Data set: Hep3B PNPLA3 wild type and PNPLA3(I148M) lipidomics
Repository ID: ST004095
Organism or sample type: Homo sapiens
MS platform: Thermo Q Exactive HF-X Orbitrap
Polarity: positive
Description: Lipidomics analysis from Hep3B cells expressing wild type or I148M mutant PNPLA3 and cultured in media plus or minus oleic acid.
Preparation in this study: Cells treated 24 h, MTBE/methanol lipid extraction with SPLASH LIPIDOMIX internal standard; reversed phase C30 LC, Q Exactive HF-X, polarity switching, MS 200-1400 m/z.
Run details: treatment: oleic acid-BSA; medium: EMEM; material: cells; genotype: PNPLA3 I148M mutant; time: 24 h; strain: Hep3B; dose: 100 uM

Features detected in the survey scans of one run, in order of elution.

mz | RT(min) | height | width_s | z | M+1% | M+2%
814.5694 | 15.78 | 7.0e5 | 14 | - | - | -
658.5096 | 15.80 | 1.7e6 | 302 | - | - | -
795.6734 | 15.80 | 1.3e6 | 13 | - | - | -
426.3190 | 15.80 | 1.2e6 | 10 | - | - | -
897.6342 | 15.80 | 9.8e5 | 14 | - | - | -
750.6281 | 15.80 | 7.3e5 | 16 | - | - | -
203.6680 | 15.80 | 5.5e5 | 15 | - | - | -
1613.2928 | 15.81 | 2.1e6 | 8 | 1 | 111 | 69
939.8458 | 15.81 | 1.4e6 | 9 | 1 | 85 | 29
1587.2795 | 15.81 | 9.0e5 | 7 | 1 | 108 | 65
813.8254 | 15.81 | 9.0e5 | 12 | - | - | -
1635.2760 | 15.81 | 5.2e5 | 10 | 1 | 85 | -
1600.2242 | 15.81 | 5.0e5 | 5 | 1 | 131 | -
822.5972 | 15.83 | 3.3e6 | 7 | 1 | 57 | -
659.5967 | 15.83 | 3.1e6 | 8 | 1 | 50 | 13
633.5799 | 15.83 | 1.9e6 | 7 | 1 | 44 | -
796.5837 | 15.83 | 1.5e6 | 8 | 1 | 54 | -
1574.2093 | 15.83 | 7.4e5 | 4 | 1 | 69 | -
808.5826 | 15.84 | 1.1e6 | 39 | - | - | -
668.5913 | 15.86 | 1.7e6 | 6 | - | - | -
1388.8834 | 15.86 | 8.4e5 | 5 | - | - | -
1470.2190 | 15.86 | 7.1e5 | 5 | - | - | -
1482.2184 | 15.86 | 5.6e5 | 6 | 1 | 117 | -
1455.2547 | 15.86 | 5.4e5 | 4 | - | - | -
620.5970 | 15.87 | 7.7e6 | 6 | 1 | 48 | 11
602.5864 | 15.87 | 6.8e6 | 6 | 1 | 44 | 14
642.5787 | 15.87 | 5.3e6 | 6 | 1 | 44 | 12
646.6127 | 15.87 | 2.6e6 | 6 | 1 | 48 | 14
1365.8969 | 15.87 | 1.9e6 | 6 | 1 | 65 | 34
628.6027 | 15.87 | 1.9e6 | 8 | - | - | -
652.5873 | 15.87 | 1.7e6 | 6 | 1 | 54 | -
657.5429 | 15.87 | 1.6e6 | 6 | - | - | -
1139.8129 | 15.87 | 1.6e6 | 6 | 1 | 72 | 32
848.6118 | 15.87 | 1.5e6 | 5 | 1 | 51 | -
1144.7697 | 15.87 | 1.3e6 | 6 | 1 | 72 | -
1382.9254 | 15.87 | 1.1e6 | 5 | 1 | 91 | -
1355.8774 | 15.87 | 9.7e5 | 5 | 1 | 71 | -
214.4962 | 15.87 | 8.0e5 | 24 | - | - | -
1444.2034 | 15.87 | 5.9e5 | 9 | 1 | 89 | -
353.3045 | 15.87 | 5.1e5 | 8 | - | - | -
